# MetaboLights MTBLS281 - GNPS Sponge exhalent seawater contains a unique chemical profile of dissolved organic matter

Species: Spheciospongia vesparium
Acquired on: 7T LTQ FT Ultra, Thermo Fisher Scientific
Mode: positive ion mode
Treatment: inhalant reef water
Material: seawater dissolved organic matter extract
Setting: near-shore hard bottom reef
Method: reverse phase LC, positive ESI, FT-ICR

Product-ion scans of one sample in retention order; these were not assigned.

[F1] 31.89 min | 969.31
953.6281 (1.00)
922.5728 (0.72)
513.3423 (0.57)
950.6487 (0.55)
521.4937 (0.52)
360.3896 (0.44)
898.4902 (0.30)
852.7810 (0.25)
698.3699 (0.21)
429.2743 (0.21)
427.0818 (0.20)
915.0281 (0.18)
433.2763 (0.18)
773.6135 (0.17)
656.3829 (0.16)
348.0480 (0.13)
781.6968 (0.12)
912.0373 (0.12)

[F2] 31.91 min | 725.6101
431.0689 (1.00)
448.9559 (0.15)
707.6469 (0.13)
683.1037 (0.10)
317.2685 (0.10)
357.0727 (0.09)
548.0941 (0.08)
637.2463 (0.08)
401.1100 (0.06)
530.4455 (0.06)
487.0612 (0.06)
667.4845 (0.06)
276.9089 (0.05)
318.9838 (0.05)
555.3192 (0.05)
689.3776 (0.05)
419.4224 (0.05)
472.1151 (0.05)

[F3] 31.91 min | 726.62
726.6191 (1.00)
432.2407 (0.76)
431.1210 (0.57)
658.2673 (0.22)
378.1252 (0.20)
474.3938 (0.19)
447.9507 (0.17)
632.4739 (0.17)
681.4619 (0.15)
682.3662 (0.15)
519.0193 (0.13)
450.0106 (0.13)
434.0121 (0.13)
659.0669 (0.12)
565.7614 (0.12)
359.1145 (0.12)
284.1644 (0.12)
449.4821 (0.12)

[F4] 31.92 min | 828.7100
572.2931 (1.00)
810.4077 (0.76)
571.4090 (0.60)
549.4954 (0.42)
760.9805 (0.39)
430.1183 (0.38)
573.5203 (0.31)
550.7820 (0.31)
782.3400 (0.27)
449.1217 (0.26)
552.3747 (0.24)
438.0257 (0.22)
591.2269 (0.21)
668.3734 (0.20)
673.3551 (0.20)
267.2222 (0.18)
662.1655 (0.18)
466.1002 (0.18)

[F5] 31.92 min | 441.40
423.2334 (1.00)
424.1683 (0.87)
397.2158 (0.74)
396.1015 (0.60)
383.1427 (0.55)
441.4051 (0.52)
379.2384 (0.36)
395.1426 (0.34)
373.3571 (0.34)
381.2532 (0.31)
405.2055 (0.26)
425.1829 (0.25)
382.3084 (0.23)
400.1429 (0.22)
398.3121 (0.18)
412.9431 (0.16)
359.3082 (0.16)
325.2680 (0.16)

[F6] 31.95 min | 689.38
621.1555 (1.00)
653.2546 (0.77)
672.2491 (0.74)
671.4197 (0.69)
670.6187 (0.40)
631.4578 (0.36)
646.9386 (0.33)
643.1596 (0.33)
506.2205 (0.29)
263.1850 (0.26)
343.1687 (0.24)
527.3958 (0.23)
644.6339 (0.23)
573.0042 (0.21)
507.0591 (0.21)
605.5651 (0.20)
373.2233 (0.20)
348.8495 (0.19)

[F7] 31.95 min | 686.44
642.3634 (1.00)
669.0652 (0.92)
618.0718 (0.71)
629.4771 (0.36)
636.5419 (0.31)
582.2364 (0.30)
659.4968 (0.30)
643.2608 (0.30)
639.5093 (0.28)
669.8016 (0.28)
367.9853 (0.28)
604.2419 (0.26)
667.8953 (0.26)
502.3063 (0.25)
402.0309 (0.23)
586.3425 (0.22)
580.3798 (0.21)
399.2065 (0.20)

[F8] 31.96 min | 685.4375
667.4104 (1.00)
668.2596 (0.58)
380.4662 (0.39)
639.1700 (0.36)
641.3036 (0.32)
669.2148 (0.18)
648.4896 (0.15)
427.0086 (0.13)
559.8995 (0.13)
471.0507 (0.12)
649.9725 (0.10)
557.1065 (0.10)
388.4045 (0.10)
647.4156 (0.10)
616.9849 (0.09)
624.4058 (0.09)
638.3966 (0.09)
507.3557 (0.09)

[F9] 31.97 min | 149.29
107.8598 (1.00)
120.9893 (0.32)
139.9046 (0.20)
108.9006 (0.13)
126.9491 (0.10)
132.0535 (0.10)
122.0257 (0.09)
78.9836 (0.09)
129.0670 (0.09)
83.0552 (0.06)

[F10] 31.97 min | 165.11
148.0229 (1.00)
123.9096 (0.94)
82.9458 (0.22)
123.0677 (0.21)
146.9790 (0.19)
136.9865 (0.16)
137.8857 (0.13)
58.9394 (0.05)
94.9332 (0.05)
132.9940 (0.03)
120.9649 (0.02)

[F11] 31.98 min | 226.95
158.9163 (1.00)
208.1409 (0.14)
209.0164 (0.13)
199.1896 (0.09)
184.1336 (0.07)
166.0582 (0.06)
198.0527 (0.05)
167.0011 (0.04)
186.2027 (0.04)
210.9450 (0.04)
168.0153 (0.03)
210.0974 (0.03)
212.0450 (0.03)
185.0745 (0.03)
181.0944 (0.03)
193.9302 (0.02)
196.1133 (0.02)

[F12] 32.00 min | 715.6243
697.3922 (1.00)
671.4487 (0.88)
447.4788 (0.66)
698.0905 (0.57)
544.1984 (0.36)
407.0813 (0.34)
657.2675 (0.33)
616.5246 (0.32)
546.1788 (0.32)
437.3922 (0.29)
296.3499 (0.28)
580.1470 (0.27)
628.2809 (0.26)
646.2130 (0.25)
565.4075 (0.25)
670.0876 (0.23)
571.5509 (0.23)
600.1669 (0.22)

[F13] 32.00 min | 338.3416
321.2257 (1.00)
320.1267 (0.75)
303.2709 (0.64)
294.1397 (0.20)
279.0723 (0.19)
310.2463 (0.18)
296.2076 (0.17)
295.0695 (0.16)
278.0619 (0.13)
212.1401 (0.12)
311.2015 (0.10)
322.0755 (0.09)
254.3210 (0.08)
265.2661 (0.08)
297.0250 (0.08)
280.3450 (0.08)
162.9730 (0.08)
323.2070 (0.07)

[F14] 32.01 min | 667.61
650.3608 (1.00)
540.5247 (0.91)
649.1842 (0.84)
511.2105 (0.79)
507.2146 (0.76)
337.3033 (0.59)
407.2026 (0.58)
416.2664 (0.52)
624.4438 (0.50)
348.9938 (0.49)
631.4356 (0.47)
377.0845 (0.47)
557.3159 (0.43)
348.2181 (0.42)
505.0334 (0.42)
447.0969 (0.41)
357.2827 (0.40)
521.3946 (0.39)

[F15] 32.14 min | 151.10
110.9225 (1.00)
109.9815 (0.71)
132.9621 (0.47)
122.9801 (0.20)
94.9314 (0.19)
123.9104 (0.16)
109.0706 (0.08)
124.9852 (0.08)
106.9058 (0.07)
90.9754 (0.07)
83.9070 (0.05)
68.9050 (0.04)
107.9633 (0.02)

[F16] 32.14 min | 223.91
181.0689 (1.00)
183.0657 (0.99)
207.9697 (0.60)
196.2508 (0.49)
194.2314 (0.48)
209.2676 (0.35)
164.9854 (0.32)
206.0147 (0.28)
204.9385 (0.27)
200.9844 (0.24)
140.9023 (0.24)
164.1479 (0.22)
196.9606 (0.22)
144.9979 (0.22)
207.1229 (0.15)
119.0410 (0.11)
113.1277 (0.05)

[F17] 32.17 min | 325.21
269.1136 (1.00)
268.2261 (0.22)
307.0927 (0.03)
212.0872 (0.03)
213.2125 (0.02)

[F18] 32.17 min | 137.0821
94.9478 (1.00)
119.9394 (0.15)
109.9752 (0.12)
95.9748 (0.04)

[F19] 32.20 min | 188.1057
146.9558 (1.00)
145.9700 (0.10)
160.0649 (0.06)
173.1146 (0.05)
147.9087 (0.03)

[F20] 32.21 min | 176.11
81.9128 (1.00)
134.9774 (0.97)
160.9317 (0.27)
149.0631 (0.18)
135.9672 (0.13)
133.9436 (0.11)
157.9647 (0.07)
148.0143 (0.06)
95.9366 (0.05)
95.1100 (0.04)
107.9903 (0.04)
147.0791 (0.03)

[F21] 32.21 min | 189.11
189.1087 (1.00)
147.9440 (0.44)
161.0105 (0.24)
146.9622 (0.12)
132.8922 (0.11)
162.1140 (0.09)
171.1881 (0.09)
142.9046 (0.06)
149.0954 (0.04)
145.0507 (0.04)
121.1182 (0.03)
119.0264 (0.03)
163.1194 (0.02)
130.8923 (0.02)
134.1769 (0.02)

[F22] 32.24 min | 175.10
134.0449 (1.00)
147.0019 (0.61)
148.1521 (0.57)
158.0815 (0.45)
132.9827 (0.19)
107.0237 (0.18)
135.0650 (0.18)
157.1050 (0.17)
118.9501 (0.15)
160.0652 (0.10)
131.0773 (0.04)
121.9451 (0.04)
90.9227 (0.04)
94.8843 (0.03)
68.0079 (0.03)
118.0315 (0.03)
172.8666 (0.03)
108.0774 (0.02)

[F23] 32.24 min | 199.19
171.0905 (1.00)
157.2071 (0.59)
158.1008 (0.50)
129.0592 (0.50)
97.0986 (0.47)
83.9561 (0.45)
181.0037 (0.42)
143.1261 (0.31)
108.0366 (0.30)
122.1594 (0.29)
94.9517 (0.28)
124.9120 (0.25)
114.0221 (0.23)
69.8885 (0.23)
96.0922 (0.23)
68.0224 (0.22)
99.0533 (0.18)
94.0395 (0.17)

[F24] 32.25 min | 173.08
131.9821 (1.00)
145.1356 (0.46)
131.1086 (0.16)
146.0027 (0.13)
155.0547 (0.08)
155.8880 (0.06)
158.0732 (0.04)
141.8885 (0.04)
132.9043 (0.03)

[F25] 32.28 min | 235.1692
179.0269 (1.00)
216.9964 (0.15)
189.0623 (0.07)
206.8308 (0.06)
218.2044 (0.06)
175.0680 (0.05)
192.9923 (0.05)
122.9271 (0.04)
150.9740 (0.03)
220.2285 (0.03)
191.0179 (0.02)
177.2295 (0.02)
215.9031 (0.02)
163.1335 (0.02)

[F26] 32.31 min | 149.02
121.0216 (1.00)
122.0611 (0.59)
107.9982 (0.52)
107.0290 (0.24)
93.0366 (0.18)
132.8575 (0.13)
66.9374 (0.10)
132.1195 (0.10)
131.1295 (0.09)
134.1300 (0.07)
109.0479 (0.06)
104.8896 (0.03)

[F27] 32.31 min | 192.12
109.9414 (1.00)
174.9558 (0.35)
151.0874 (0.34)
165.0735 (0.22)
164.0599 (0.20)
150.0042 (0.13)
149.0648 (0.09)
136.0205 (0.08)
173.9776 (0.07)
177.0960 (0.07)
111.1430 (0.06)
133.1478 (0.04)
112.0843 (0.04)
151.9583 (0.04)
147.9986 (0.04)
163.0424 (0.04)
108.8651 (0.03)
124.1301 (0.03)

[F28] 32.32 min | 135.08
119.9645 (1.00)
107.8871 (0.55)
106.9953 (0.17)
93.0195 (0.12)
81.9889 (0.04)
119.0665 (0.04)
78.9699 (0.03)
118.1533 (0.03)
116.9443 (0.03)

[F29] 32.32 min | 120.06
92.8975 (1.00)
53.9177 (0.50)
78.9068 (0.43)
67.9092 (0.26)
93.9904 (0.07)
78.0329 (0.04)
65.9562 (0.04)

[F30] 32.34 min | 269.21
213.0452 (1.00)
251.0447 (0.67)
212.1105 (0.59)
241.2002 (0.57)
227.0851 (0.42)
242.1466 (0.33)
223.2666 (0.26)
129.1094 (0.18)
225.1268 (0.17)
181.2190 (0.16)
209.0722 (0.15)
251.8082 (0.14)
232.9753 (0.11)
197.0073 (0.11)
139.1163 (0.09)
101.9881 (0.09)
167.0911 (0.08)
98.0061 (0.08)

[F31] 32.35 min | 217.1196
175.0943 (1.00)
199.0704 (0.59)
171.0384 (0.57)
188.9206 (0.52)
175.9615 (0.43)
190.1809 (0.38)
161.0227 (0.32)
158.1662 (0.30)
200.0910 (0.30)
177.1933 (0.30)
173.1906 (0.28)
198.1953 (0.25)
133.1516 (0.18)
135.0197 (0.17)
145.1796 (0.16)
150.0621 (0.14)
154.8613 (0.13)
157.1443 (0.12)

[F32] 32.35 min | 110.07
82.9540 (1.00)
81.9063 (0.57)
68.0185 (0.29)
93.0616 (0.26)
91.0145 (0.11)
54.0431 (0.03)

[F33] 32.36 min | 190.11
148.9862 (1.00)
163.0251 (0.99)
162.0351 (0.78)
173.0921 (0.73)
149.9136 (0.48)
111.0680 (0.39)
147.9690 (0.35)
161.0280 (0.12)
146.9459 (0.10)
121.9996 (0.10)
132.0357 (0.09)
95.0671 (0.07)
108.8735 (0.07)
158.1560 (0.06)
98.0757 (0.05)
80.9494 (0.03)
83.1133 (0.03)
133.1036 (0.03)

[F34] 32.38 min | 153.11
112.1035 (1.00)
135.0667 (0.79)
111.0401 (0.76)
110.0574 (0.39)
135.9122 (0.36)
124.9625 (0.25)
125.9702 (0.23)
124.0747 (0.22)
106.9207 (0.12)
97.0156 (0.06)
108.9667 (0.05)
85.0333 (0.04)
95.8647 (0.04)
80.9879 (0.03)
68.9340 (0.03)
97.9963 (0.03)
71.9508 (0.02)

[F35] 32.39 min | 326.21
270.1216 (1.00)
269.1560 (0.35)
244.1920 (0.09)
280.0947 (0.08)
307.9566 (0.08)
298.0142 (0.05)
255.1727 (0.05)
297.0455 (0.05)
283.0728 (0.05)
294.2462 (0.04)
219.2293 (0.03)
254.2828 (0.03)
309.1664 (0.03)
230.8246 (0.03)
256.0709 (0.03)
154.8643 (0.03)
240.8760 (0.02)
267.8682 (0.02)

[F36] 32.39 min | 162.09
120.9614 (1.00)
134.9959 (0.66)
120.0859 (0.61)
133.9863 (0.42)
122.0578 (0.40)
145.0691 (0.22)
144.0802 (0.20)
93.9212 (0.16)
133.0378 (0.11)
109.0576 (0.09)
147.0550 (0.08)
101.0526 (0.08)
79.9772 (0.05)
111.9572 (0.04)
104.9519 (0.04)
54.9632 (0.04)
135.9555 (0.04)

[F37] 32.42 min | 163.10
134.9928 (1.00)
121.1091 (0.85)
144.9076 (0.83)
136.0617 (0.75)
146.0257 (0.53)
121.9707 (0.43)
107.0492 (0.30)
80.9814 (0.18)
123.0800 (0.12)
117.0483 (0.12)
147.8293 (0.10)
120.0094 (0.10)
91.0635 (0.07)
133.0526 (0.04)

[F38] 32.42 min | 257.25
239.0329 (1.00)
229.2493 (0.59)
240.1631 (0.43)
216.1771 (0.42)
211.1197 (0.34)
230.0161 (0.32)
213.0047 (0.30)
217.0748 (0.25)
199.0906 (0.25)
196.9450 (0.20)
173.0906 (0.17)
226.2248 (0.16)
151.0621 (0.13)
198.2193 (0.11)
170.0043 (0.10)
89.0152 (0.10)
187.8214 (0.10)
174.0635 (0.10)

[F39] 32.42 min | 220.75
179.0152 (1.00)
174.8677 (0.77)
178.0312 (0.69)
202.0536 (0.65)
193.1476 (0.60)
203.0748 (0.58)
161.1633 (0.38)
204.0988 (0.30)
192.1633 (0.25)
147.0750 (0.25)
151.0672 (0.24)
180.0797 (0.24)
177.0856 (0.24)
111.9670 (0.18)
150.0313 (0.17)
111.1280 (0.17)
191.2450 (0.16)
174.0455 (0.15)

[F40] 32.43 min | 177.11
149.0594 (1.00)
136.0492 (0.72)
150.0811 (0.59)
158.9404 (0.59)
135.0273 (0.39)
82.0377 (0.29)
83.0353 (0.24)
133.9084 (0.17)
120.9116 (0.17)
130.9842 (0.16)
132.8627 (0.10)
81.0640 (0.10)
160.1330 (0.09)
161.1483 (0.09)
54.8963 (0.09)
123.9912 (0.08)
106.8799 (0.07)
107.9737 (0.07)

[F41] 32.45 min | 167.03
148.9988 (1.00)
149.8524 (0.25)
139.0773 (0.14)
125.0213 (0.13)
123.9507 (0.08)
126.0515 (0.07)
121.1273 (0.05)
140.1254 (0.04)
80.9534 (0.04)
110.9120 (0.03)
85.0826 (0.03)
107.0565 (0.03)
137.0751 (0.02)
134.8574 (0.02)
138.0593 (0.02)

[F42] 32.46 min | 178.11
137.0650 (1.00)
161.1082 (0.66)
136.0034 (0.47)
150.0298 (0.35)
135.1336 (0.29)
122.1580 (0.18)
160.0913 (0.18)
151.1707 (0.18)
163.1221 (0.13)
96.0294 (0.11)
109.9798 (0.11)
138.1410 (0.08)
134.0345 (0.08)
93.9307 (0.06)
123.8546 (0.05)
107.8474 (0.05)
80.0399 (0.04)
84.1124 (0.03)

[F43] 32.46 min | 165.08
137.0012 (1.00)
123.9587 (0.74)
123.0354 (0.31)
122.1270 (0.23)
109.0751 (0.18)
148.0219 (0.17)
147.0063 (0.15)
95.0486 (0.12)
119.1268 (0.11)
106.9270 (0.10)
138.0215 (0.08)
125.1204 (0.08)
120.9956 (0.06)
111.1298 (0.05)
112.0604 (0.04)
104.9418 (0.04)
107.9824 (0.03)

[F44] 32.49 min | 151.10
151.0968 (1.00)
109.9100 (0.71)
110.9136 (0.60)
123.9540 (0.38)
134.0496 (0.29)
108.9956 (0.16)
133.0299 (0.14)
122.9783 (0.13)
95.0642 (0.07)
121.8330 (0.05)
107.0716 (0.05)
82.9286 (0.04)
67.9481 (0.02)
136.0786 (0.02)
82.0114 (0.01)

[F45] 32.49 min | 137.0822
95.9600 (1.00)
94.9484 (0.38)
97.0592 (0.36)
109.9891 (0.35)
120.9646 (0.21)
111.0799 (0.10)
93.0263 (0.08)
68.9255 (0.05)
120.1582 (0.05)
86.0673 (0.03)

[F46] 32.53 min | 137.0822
94.8797 (1.00)
109.9771 (0.22)
119.9451 (0.13)
95.9999 (0.06)
108.9021 (0.06)
68.0606 (0.03)

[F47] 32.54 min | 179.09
137.0379 (1.00)
160.9696 (0.33)
151.0480 (0.11)
133.1191 (0.08)
137.9932 (0.07)
135.9355 (0.06)
122.9521 (0.05)
134.9547 (0.04)
138.9934 (0.04)
109.9817 (0.03)
125.1475 (0.02)

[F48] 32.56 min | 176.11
81.9400 (1.00)
135.0238 (0.43)
160.9478 (0.23)
148.9981 (0.19)
159.1776 (0.18)
119.9917 (0.15)
148.1078 (0.12)
134.0247 (0.11)
135.8817 (0.08)
158.1123 (0.05)
94.9257 (0.04)
108.0555 (0.03)
70.0167 (0.02)
121.9854 (0.02)

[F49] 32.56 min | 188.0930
147.1156 (1.00)
160.1354 (0.82)
161.1266 (0.82)
148.1155 (0.64)
170.9709 (0.37)
170.1370 (0.19)
128.0595 (0.12)
126.1665 (0.11)
135.9484 (0.11)
109.9735 (0.10)
122.0817 (0.09)
132.0996 (0.08)
134.0951 (0.07)
146.1582 (0.06)
130.1088 (0.04)
119.0297 (0.03)
165.0000 (0.02)

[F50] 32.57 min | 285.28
267.1893 (1.00)
258.0965 (0.42)
238.8986 (0.28)
257.1664 (0.26)
225.2141 (0.23)
174.9596 (0.22)
226.2596 (0.21)
245.1814 (0.19)
195.1540 (0.18)
270.2150 (0.17)
243.0617 (0.15)
189.1847 (0.14)
241.9229 (0.13)
229.2809 (0.13)
201.1848 (0.12)
255.1682 (0.10)
241.0070 (0.10)
266.2601 (0.09)

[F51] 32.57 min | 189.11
160.9776 (1.00)
147.1124 (0.59)
162.0619 (0.43)
148.0994 (0.35)
171.0226 (0.30)
172.0345 (0.27)
133.0895 (0.17)
144.9947 (0.15)
149.1111 (0.14)
121.1539 (0.11)
174.1314 (0.07)
130.9067 (0.07)
124.8671 (0.03)
109.9961 (0.03)
107.0678 (0.03)
90.9280 (0.03)
135.8616 (0.03)
159.0765 (0.03)

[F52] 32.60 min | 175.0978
133.9537 (1.00)
147.9937 (0.79)
147.0633 (0.68)
135.0790 (0.35)
157.9647 (0.31)
106.9710 (0.30)
133.1235 (0.29)
157.1648 (0.22)
119.1546 (0.17)
160.0707 (0.11)
145.0437 (0.07)
108.0704 (0.04)
83.1109 (0.04)
92.9584 (0.04)
149.0843 (0.03)
68.0809 (0.03)
131.1364 (0.03)
122.1603 (0.03)

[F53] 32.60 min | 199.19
171.0606 (1.00)
180.9602 (0.93)
157.0335 (0.62)
143.0964 (0.32)
82.9335 (0.29)
122.0429 (0.28)
137.0414 (0.27)
163.1570 (0.27)
173.1026 (0.26)
98.0335 (0.26)
166.9236 (0.23)
172.1687 (0.22)
183.0986 (0.20)
165.9795 (0.17)
68.9336 (0.17)
97.0627 (0.16)
152.9518 (0.16)
157.9476 (0.16)

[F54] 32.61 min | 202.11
160.9410 (1.00)
202.1116 (0.99)
175.0513 (0.33)
174.1262 (0.25)
162.0805 (0.14)
160.1158 (0.13)
186.9040 (0.11)
146.1723 (0.08)
158.0574 (0.08)
136.0057 (0.07)
183.9300 (0.06)
120.1145 (0.06)
173.2127 (0.06)
154.9769 (0.05)
156.0941 (0.04)
185.0005 (0.03)
169.9921 (0.03)
106.9495 (0.03)

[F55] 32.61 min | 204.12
204.1198 (1.00)
162.1839 (0.67)
163.1312 (0.65)
176.0147 (0.42)
177.0735 (0.41)
187.1355 (0.40)
186.0061 (0.28)
161.1040 (0.22)
148.9226 (0.18)
160.1004 (0.14)
188.9703 (0.10)
133.1161 (0.10)
135.9036 (0.09)
148.0211 (0.09)
150.0936 (0.08)
120.0533 (0.08)
109.0134 (0.08)
120.8501 (0.06)

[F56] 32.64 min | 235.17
179.0427 (1.00)
217.0630 (0.11)
207.0424 (0.11)
189.0058 (0.06)
192.9846 (0.06)
164.1269 (0.04)
122.9054 (0.03)
192.1030 (0.03)
165.0885 (0.03)
219.1957 (0.03)
218.1921 (0.03)
149.0988 (0.02)
147.1176 (0.02)
150.1392 (0.02)

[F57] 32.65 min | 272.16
230.1780 (1.00)
244.2461 (0.81)
254.1939 (0.79)
198.2538 (0.66)
216.9976 (0.57)
145.8870 (0.49)
244.9872 (0.49)
176.1122 (0.47)
200.1269 (0.39)
165.1602 (0.34)
187.9163 (0.33)
175.1307 (0.33)
213.2195 (0.32)
204.1492 (0.31)
189.9379 (0.28)
215.0638 (0.28)
231.0865 (0.26)
189.1539 (0.25)

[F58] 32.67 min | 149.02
120.9023 (1.00)
122.1568 (0.96)
107.9466 (0.61)
106.9330 (0.57)
134.1170 (0.24)
93.0027 (0.23)
109.0768 (0.18)
133.0705 (0.13)
130.9756 (0.12)
80.9997 (0.07)
95.9834 (0.06)
90.9542 (0.04)

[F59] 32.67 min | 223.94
206.0638 (1.00)
181.1094 (0.64)
195.1745 (0.47)
205.0953 (0.46)
182.0598 (0.30)
179.1315 (0.26)
167.0869 (0.25)
196.1763 (0.22)
207.1192 (0.21)
164.0224 (0.20)
179.9221 (0.17)
197.0779 (0.16)
85.1198 (0.16)
157.1624 (0.14)
178.1062 (0.13)
177.2111 (0.12)
152.0627 (0.12)
193.8850 (0.11)

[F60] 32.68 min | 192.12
109.9390 (1.00)
150.9944 (0.66)
175.0406 (0.35)
150.0656 (0.32)
165.0681 (0.32)
133.0450 (0.16)
149.0134 (0.16)
164.1140 (0.13)
124.0494 (0.10)
152.0769 (0.09)
148.0916 (0.05)
134.8884 (0.04)
123.0047 (0.03)
174.1124 (0.03)
162.9054 (0.03)
94.9295 (0.03)
122.0192 (0.03)
93.8990 (0.02)
